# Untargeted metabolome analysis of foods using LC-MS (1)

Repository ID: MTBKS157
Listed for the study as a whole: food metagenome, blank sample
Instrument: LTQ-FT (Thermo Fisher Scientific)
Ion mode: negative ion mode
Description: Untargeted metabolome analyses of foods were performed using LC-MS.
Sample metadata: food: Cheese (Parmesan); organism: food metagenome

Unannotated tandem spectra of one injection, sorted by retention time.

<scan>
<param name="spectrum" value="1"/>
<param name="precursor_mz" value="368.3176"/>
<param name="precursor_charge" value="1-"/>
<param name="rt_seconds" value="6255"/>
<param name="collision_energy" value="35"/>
<mz>324.378 299.335 129.977</mz>
<int>35 4 100</int>
</scan>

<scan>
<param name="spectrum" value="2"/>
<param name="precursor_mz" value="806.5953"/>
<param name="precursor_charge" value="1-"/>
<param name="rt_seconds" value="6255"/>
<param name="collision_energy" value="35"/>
<mz>770.580 590.674</mz>
<int>100 5</int>
</scan>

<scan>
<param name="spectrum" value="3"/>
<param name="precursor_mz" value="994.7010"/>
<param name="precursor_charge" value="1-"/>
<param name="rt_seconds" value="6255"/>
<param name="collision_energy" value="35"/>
<mz>959.687 958.623 796.610 778.545</mz>
<int>38 100 3 4</int>
</scan>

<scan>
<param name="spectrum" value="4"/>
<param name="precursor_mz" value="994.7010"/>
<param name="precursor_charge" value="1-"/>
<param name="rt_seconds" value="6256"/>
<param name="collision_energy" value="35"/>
<mz>960.705 959.642 958.660 797.567 779.635</mz>
<int>23 100 47 3 3</int>
</scan>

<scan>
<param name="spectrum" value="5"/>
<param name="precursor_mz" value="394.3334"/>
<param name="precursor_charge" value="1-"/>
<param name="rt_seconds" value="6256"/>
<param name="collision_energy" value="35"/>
<mz>350.511 130.001</mz>
<int>23 100</int>
</scan>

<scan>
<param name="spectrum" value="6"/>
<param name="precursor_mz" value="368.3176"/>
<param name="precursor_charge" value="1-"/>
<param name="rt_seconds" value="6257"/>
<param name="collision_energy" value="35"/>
<mz>324.416 299.272 254.436 130.024</mz>
<int>36 5 2 100</int>
</scan>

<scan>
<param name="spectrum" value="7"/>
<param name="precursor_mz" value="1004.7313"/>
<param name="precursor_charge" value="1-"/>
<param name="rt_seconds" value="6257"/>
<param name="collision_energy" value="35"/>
<mz>986.787 968.675 961.063 946.462 919.105 899.771 860.651 838.725 806.608 675.948</mz>
<int>2 100 3 2 2 3 2 3 2 2</int>
</scan>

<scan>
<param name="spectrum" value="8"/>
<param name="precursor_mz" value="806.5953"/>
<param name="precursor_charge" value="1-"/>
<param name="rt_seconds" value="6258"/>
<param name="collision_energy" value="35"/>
<mz>770.554 608.654 590.635</mz>
<int>100 3 3</int>
</scan>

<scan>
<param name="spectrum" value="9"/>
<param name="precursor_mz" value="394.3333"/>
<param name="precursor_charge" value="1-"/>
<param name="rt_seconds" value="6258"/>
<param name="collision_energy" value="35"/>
<mz>350.589 349.977 129.985</mz>
<int>15 4 100</int>
</scan>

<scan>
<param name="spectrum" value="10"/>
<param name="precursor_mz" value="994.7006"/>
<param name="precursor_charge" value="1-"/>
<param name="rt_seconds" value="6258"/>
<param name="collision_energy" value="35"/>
<mz>959.634 958.659 796.634 778.516</mz>
<int>34 100 3 2</int>
</scan>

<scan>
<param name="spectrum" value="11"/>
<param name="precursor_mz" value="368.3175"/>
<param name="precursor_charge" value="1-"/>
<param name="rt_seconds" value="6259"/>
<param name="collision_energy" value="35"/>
<mz>324.373 299.347 254.215 129.999</mz>
<int>34 8 2 100</int>
</scan>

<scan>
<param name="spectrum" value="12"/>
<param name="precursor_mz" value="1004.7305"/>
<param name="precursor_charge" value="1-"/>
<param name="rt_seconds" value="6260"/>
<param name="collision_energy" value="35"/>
<mz>968.641 961.090 957.842 945.292 943.866 943.099 927.570 898.263 868.645 830.459 813.816 806.719 788.576 683.856</mz>
<int>100 4 3 2 4 7 2 3 2 2 3 5 5 2</int>
</scan>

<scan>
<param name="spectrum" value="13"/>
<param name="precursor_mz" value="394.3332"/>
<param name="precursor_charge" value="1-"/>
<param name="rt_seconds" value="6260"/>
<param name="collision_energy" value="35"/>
<mz>350.445 129.974</mz>
<int>23 100</int>
</scan>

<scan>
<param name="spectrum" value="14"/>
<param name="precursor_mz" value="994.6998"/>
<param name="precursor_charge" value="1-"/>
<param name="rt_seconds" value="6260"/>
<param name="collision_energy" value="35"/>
<mz>959.683 958.634 796.569 778.572</mz>
<int>33 100 3 2</int>
</scan>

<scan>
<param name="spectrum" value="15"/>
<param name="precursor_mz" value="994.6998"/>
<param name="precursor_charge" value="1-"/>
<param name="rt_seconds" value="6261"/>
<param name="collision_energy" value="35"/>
<mz>960.597 959.667 958.754 779.617</mz>
<int>29 100 59 3</int>
</scan>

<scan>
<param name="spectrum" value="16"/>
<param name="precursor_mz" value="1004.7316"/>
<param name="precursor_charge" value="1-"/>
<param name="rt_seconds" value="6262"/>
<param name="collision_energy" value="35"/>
<mz>974.671 968.598 961.872 918.905 832.115 806.359 791.814 724.747 721.363 687.652 395.974</mz>
<int>3 100 2 4 2 5 4 5 2 3 4</int>
</scan>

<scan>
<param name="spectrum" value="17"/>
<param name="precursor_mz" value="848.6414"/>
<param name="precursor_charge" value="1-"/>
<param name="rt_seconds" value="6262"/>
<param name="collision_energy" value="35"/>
<mz>813.678 812.603 632.682</mz>
<int>25 100 3</int>
</scan>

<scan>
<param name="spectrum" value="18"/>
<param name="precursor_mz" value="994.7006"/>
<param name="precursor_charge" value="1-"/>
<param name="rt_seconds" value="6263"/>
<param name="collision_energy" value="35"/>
<mz>960.653 959.682 958.826 797.625 796.687 779.613</mz>
<int>28 100 67 2 2 3</int>
</scan>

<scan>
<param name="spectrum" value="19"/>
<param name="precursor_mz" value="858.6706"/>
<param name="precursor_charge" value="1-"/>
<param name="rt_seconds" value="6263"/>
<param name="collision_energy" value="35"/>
<mz>841.795 823.741 822.776 822.134 815.607 812.635 803.895 801.589 800.560 799.640 797.867 788.662 779.875 774.926 771.679 753.855 730.058 660.940 649.066 637.718 632.490 621.703 521.552 484.534 439.460 386.334 357.671 322.045</mz>
<int>55 100 18 18 22 26 11 26 7 12 8 14 18 27 27 13 16 8 7 10 7 7 15 7 7 8 20 11</int>
</scan>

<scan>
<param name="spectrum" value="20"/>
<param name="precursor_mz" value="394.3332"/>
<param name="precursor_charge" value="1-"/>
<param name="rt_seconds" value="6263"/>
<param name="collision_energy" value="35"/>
<mz>351.402 327.401 131.025 130.008</mz>
<int>8 22 10 100</int>
</scan>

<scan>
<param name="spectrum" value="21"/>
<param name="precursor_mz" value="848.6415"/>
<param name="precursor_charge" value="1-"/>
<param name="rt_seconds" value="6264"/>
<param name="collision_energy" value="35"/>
<mz>812.594 650.632 632.764</mz>
<int>100 3 3</int>
</scan>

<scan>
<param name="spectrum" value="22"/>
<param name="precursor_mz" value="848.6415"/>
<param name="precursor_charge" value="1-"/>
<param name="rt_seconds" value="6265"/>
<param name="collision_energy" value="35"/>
<mz>813.585 812.605 632.641</mz>
<int>30 100 3</int>
</scan>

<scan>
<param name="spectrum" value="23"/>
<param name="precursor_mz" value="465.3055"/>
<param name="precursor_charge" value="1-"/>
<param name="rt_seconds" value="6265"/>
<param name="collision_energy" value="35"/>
<mz>450.256 449.350 448.363 447.416 445.753 432.754 431.522 418.455 406.903 403.477 395.919 394.138 391.338 380.313 357.821 324.197 212.120 211.066 209.143</mz>
<int>11 81 77 100 6 2 5 2 2 5 7 4 2 3 3 2 4 3 4</int>
</scan>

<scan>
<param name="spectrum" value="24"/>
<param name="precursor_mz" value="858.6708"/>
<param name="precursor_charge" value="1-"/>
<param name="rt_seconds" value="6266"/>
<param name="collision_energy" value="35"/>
<mz>846.006 841.972 824.806 823.851 822.584 821.321 816.330 799.859 797.837 791.705 787.737 774.423 773.560 771.825 745.099 703.828 661.637 643.902 637.612 604.353 603.329 575.825 573.458 491.406 474.358 472.500 415.470 366.793</mz>
<int>26 100 11 30 36 23 42 48 34 40 36 25 12 29 34 29 17 35 42 26 35 25 22 37 24 22 15 12</int>
</scan>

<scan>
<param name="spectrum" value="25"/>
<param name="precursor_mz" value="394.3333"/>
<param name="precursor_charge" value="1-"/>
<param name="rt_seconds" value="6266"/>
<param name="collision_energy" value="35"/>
<mz>327.401 131.024 129.980</mz>
<int>18 9 100</int>
</scan>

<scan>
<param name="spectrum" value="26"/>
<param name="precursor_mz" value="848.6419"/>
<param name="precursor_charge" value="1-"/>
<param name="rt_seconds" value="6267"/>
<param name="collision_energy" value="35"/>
<mz>812.580 650.792 632.676</mz>
<int>100 2 3</int>
</scan>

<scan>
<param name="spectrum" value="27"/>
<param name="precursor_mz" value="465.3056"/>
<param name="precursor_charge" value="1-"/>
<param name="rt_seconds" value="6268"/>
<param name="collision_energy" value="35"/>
<mz>450.335 449.453 448.375 447.339 446.528 421.439 420.448 419.102 408.468 405.480 403.495 400.895 397.481 396.445 380.671 367.238 295.027 270.107 247.223 225.229 211.119 210.064 208.907 194.895</mz>
<int>9 51 92 100 43 31 3 2 2 11 13 2 6 38 4 2 3 2 2 2 5 5 4 4</int>
</scan>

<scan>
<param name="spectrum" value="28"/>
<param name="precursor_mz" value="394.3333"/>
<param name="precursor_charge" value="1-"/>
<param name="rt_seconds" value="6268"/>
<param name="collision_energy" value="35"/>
<mz>350.364 327.345 130.978 129.998</mz>
<int>15 19 9 100</int>
</scan>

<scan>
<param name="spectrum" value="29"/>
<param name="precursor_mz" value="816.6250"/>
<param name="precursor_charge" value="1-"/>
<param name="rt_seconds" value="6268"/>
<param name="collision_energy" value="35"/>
<mz>798.789 797.949 787.137 786.060 780.671 773.776 772.603 771.951 757.091 755.540 742.833 742.122 666.248 653.580 652.127 635.823 634.769 633.444 578.544 575.736 574.421 536.668 534.575 514.736 465.386 460.347 447.473 408.847</mz>
<int>6 100 13 14 89 7 9 10 12 31 6 18 7 17 6 7 9 7 12 6 15 7 22 9 22 6 7 6</int>
</scan>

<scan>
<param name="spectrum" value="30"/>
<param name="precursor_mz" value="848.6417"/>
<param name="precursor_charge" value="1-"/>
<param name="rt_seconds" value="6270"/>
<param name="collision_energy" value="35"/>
<mz>812.586 632.732</mz>
<int>100 4</int>
</scan>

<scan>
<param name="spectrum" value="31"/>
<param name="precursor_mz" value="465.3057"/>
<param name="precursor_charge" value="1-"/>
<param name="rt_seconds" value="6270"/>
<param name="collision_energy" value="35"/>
<mz>450.293 449.332 448.399 447.420 446.727 421.349 420.508 403.363 396.461 341.346 340.364 332.850 236.986 210.936 209.026</mz>
<int>18 68 71 100 31 27 5 4 11 3 2 2 3 9 4</int>
</scan>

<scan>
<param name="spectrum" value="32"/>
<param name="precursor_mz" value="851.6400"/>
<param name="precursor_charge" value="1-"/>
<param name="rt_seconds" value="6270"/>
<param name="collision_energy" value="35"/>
<mz>815.648 814.592 813.640 812.655 650.755 632.614</mz>
<int>9 46 38 100 3 3</int>
</scan>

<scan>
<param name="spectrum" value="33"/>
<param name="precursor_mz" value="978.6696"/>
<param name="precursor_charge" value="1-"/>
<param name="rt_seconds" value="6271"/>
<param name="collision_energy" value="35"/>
<mz>942.551 780.639 762.547</mz>
<int>100 2 3</int>
</scan>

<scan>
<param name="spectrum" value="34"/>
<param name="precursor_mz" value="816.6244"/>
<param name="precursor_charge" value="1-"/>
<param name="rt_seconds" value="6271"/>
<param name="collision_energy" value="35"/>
<mz>798.507 781.098 780.484 774.900 772.069 770.733 756.967 755.619 747.895 740.247 734.634 689.712 689.091 675.610 651.935 635.830 634.835 613.576 592.234 585.190 511.590 499.345 466.723 465.543 458.370 451.799 450.194 323.359</mz>
<int>39 7 100 9 34 8 40 25 18 20 10 15 8 12 13 11 15 8 15 15 27 8 20 11 10 15 8 8</int>
</scan>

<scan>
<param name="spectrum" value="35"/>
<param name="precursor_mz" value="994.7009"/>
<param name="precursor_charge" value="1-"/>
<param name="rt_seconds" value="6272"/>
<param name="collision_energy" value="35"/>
<mz>958.574 796.613 778.669</mz>
<int>100 4 4</int>
</scan>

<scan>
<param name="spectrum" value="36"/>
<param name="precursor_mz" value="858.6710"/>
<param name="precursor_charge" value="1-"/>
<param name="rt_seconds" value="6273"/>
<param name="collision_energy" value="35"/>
<mz>840.826 839.626 822.758 815.371 813.881 808.737 804.721 802.664 799.042 798.288 789.655 771.545 769.734 755.505 727.717 722.439 716.513 710.678 649.612 646.550 601.341 589.428 572.245 467.384 441.485 329.215 283.342 279.234</mz>
<int>32 30 100 20 11 10 27 15 8 13 13 28 15 37 14 10 7 33 10 9 12 19 11 22 17 8 16 16</int>
</scan>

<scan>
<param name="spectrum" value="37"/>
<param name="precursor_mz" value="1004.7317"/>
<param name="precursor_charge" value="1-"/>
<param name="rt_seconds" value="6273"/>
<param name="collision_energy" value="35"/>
<mz>988.406 987.150 986.201 971.973 969.645 968.486 967.559 961.881 960.759 960.013 949.336 939.004 929.015 914.689 905.831 875.820 859.674 807.622 803.922 789.571 715.967 708.468 687.928 675.410 663.112 522.670 503.729 353.294</mz>
<int>10 9 6 5 100 8 8 8 5 3 3 3 3 4 8 4 3 9 6 3 7 5 3 6 8 3 9 4</int>
</scan>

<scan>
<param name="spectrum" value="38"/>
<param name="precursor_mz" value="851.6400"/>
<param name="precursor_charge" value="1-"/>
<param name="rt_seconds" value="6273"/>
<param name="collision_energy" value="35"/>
<mz>815.552 814.600 813.647 812.614 633.736 632.623</mz>
<int>7 49 45 100 2 4</int>
</scan>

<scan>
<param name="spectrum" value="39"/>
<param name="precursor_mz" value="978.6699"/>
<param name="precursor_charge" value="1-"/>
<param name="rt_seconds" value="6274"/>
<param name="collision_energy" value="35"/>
<mz>942.616 780.547 762.627</mz>
<int>100 3 3</int>
</scan>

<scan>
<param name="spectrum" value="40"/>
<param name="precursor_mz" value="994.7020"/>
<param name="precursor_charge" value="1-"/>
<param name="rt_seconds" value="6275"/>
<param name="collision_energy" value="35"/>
<mz>958.744 958.107 796.667 778.631</mz>
<int>100 11 5 4</int>
</scan>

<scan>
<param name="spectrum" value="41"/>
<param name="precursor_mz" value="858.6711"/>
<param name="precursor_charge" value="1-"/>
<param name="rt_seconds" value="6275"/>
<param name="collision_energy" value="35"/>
<mz>842.062 840.431 822.749 814.441 813.681 812.257 809.978 799.834 793.790 790.499 780.480 777.039 773.805 760.959 755.112 716.650 675.003 660.798 647.673 642.487 606.520 560.584 521.670 504.029 487.506 388.312 357.133 335.937</mz>
<int>26 58 100 18 50 11 22 48 13 36 27 12 14 35 29 23 11 30 40 33 35 33 31 29 29 12 33 34</int>
</scan>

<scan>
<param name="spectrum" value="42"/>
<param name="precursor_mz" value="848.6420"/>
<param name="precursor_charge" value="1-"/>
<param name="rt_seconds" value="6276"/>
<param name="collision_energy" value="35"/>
<mz>814.684 813.601 812.662 651.836 633.729 632.731</mz>
<int>18 100 48 2 3 3</int>
</scan>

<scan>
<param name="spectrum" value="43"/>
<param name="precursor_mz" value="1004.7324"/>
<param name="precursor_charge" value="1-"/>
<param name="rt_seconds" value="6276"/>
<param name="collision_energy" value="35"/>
<mz>988.310 987.535 985.831 977.733 970.185 969.504 962.112 951.219 947.814 930.197 900.866 869.710 831.853 807.687 804.734 789.821 435.720</mz>
<int>9 18 14 4 3 100 3 7 3 4 3 4 2 7 3 3 3</int>
</scan>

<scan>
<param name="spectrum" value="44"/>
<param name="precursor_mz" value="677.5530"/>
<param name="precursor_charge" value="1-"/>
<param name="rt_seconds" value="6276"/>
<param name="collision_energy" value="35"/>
<mz>659.729 659.128 641.956 641.189 633.578 631.768 630.770 623.640 621.860 620.528 617.933 615.783 613.207 609.811 606.482 605.499 579.420 561.781 544.605 493.588 477.074 461.330 417.757 397.297 326.806 281.331 255.321 253.152</mz>
<int>100 36 6 21 43 16 29 10 9 6 7 67 25 10 9 58 9 6 8 6 6 6 6 6 6 39 36 16</int>
</scan>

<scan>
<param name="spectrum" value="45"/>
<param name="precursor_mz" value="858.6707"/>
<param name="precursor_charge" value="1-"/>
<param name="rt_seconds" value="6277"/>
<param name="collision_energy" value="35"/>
<mz>841.105 839.777 829.453 823.140 822.504 815.337 814.517 813.259 812.533 798.051 796.687 789.861 788.546 782.618 770.268 724.591 685.762 619.633 606.491 599.214 571.827 563.277 528.415 526.518 515.812 466.439 444.433 302.069</mz>
<int>83 53 40 7 100 21 70 38 40 32 11 15 26 20 18 10 10 14 8 11 19 18 8 16 12 18 12 7</int>
</scan>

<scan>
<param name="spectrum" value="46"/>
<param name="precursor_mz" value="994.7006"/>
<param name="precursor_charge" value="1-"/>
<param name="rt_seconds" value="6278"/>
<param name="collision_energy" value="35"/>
<mz>958.604 796.660 778.595</mz>
<int>100 4 3</int>
</scan>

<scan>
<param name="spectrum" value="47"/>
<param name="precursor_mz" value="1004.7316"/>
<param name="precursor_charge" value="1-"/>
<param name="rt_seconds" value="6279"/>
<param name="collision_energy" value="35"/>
<mz>988.080 987.299 986.135 969.620 959.119 949.594 946.885 905.180 901.329 899.789 859.110 807.483 790.813 789.507 690.465 663.878 644.059 539.723</mz>
<int>3 5 5 100 4 7 5 3 3 2 3 7 6 6 3 3 3 3</int>
</scan>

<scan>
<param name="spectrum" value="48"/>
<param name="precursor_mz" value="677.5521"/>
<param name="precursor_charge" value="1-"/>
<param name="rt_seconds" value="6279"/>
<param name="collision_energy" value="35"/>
<mz>659.542 641.280 633.580 632.862 631.597 630.559 623.521 619.658 615.883 615.159 613.394 609.790 608.813 605.432 593.135 579.565 572.592 559.286 547.420 537.541 533.750 497.174 425.264 421.741 327.267 283.279 254.090 241.112</mz>
<int>37 6 12 7 11 5 6 3 8 5 12 6 4 100 2 3 5 3 4 2 7 3 6 3 3 3 3 5</int>
</scan>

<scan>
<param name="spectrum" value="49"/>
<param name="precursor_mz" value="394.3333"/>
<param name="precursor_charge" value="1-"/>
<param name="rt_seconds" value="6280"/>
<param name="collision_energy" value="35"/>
<mz>350.416 130.019</mz>
<int>41 100</int>
</scan>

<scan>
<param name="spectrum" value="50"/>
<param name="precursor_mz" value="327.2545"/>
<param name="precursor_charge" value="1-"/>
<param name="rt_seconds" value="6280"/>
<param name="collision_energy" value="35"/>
<mz>309.331 280.218 255.310 253.242</mz>
<int>3 3 100 3</int>
</scan>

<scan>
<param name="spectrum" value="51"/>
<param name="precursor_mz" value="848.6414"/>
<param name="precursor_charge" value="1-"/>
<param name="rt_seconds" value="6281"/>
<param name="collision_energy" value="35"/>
<mz>814.679 813.595 812.657 633.729 632.697</mz>
<int>22 100 49 3 3</int>
</scan>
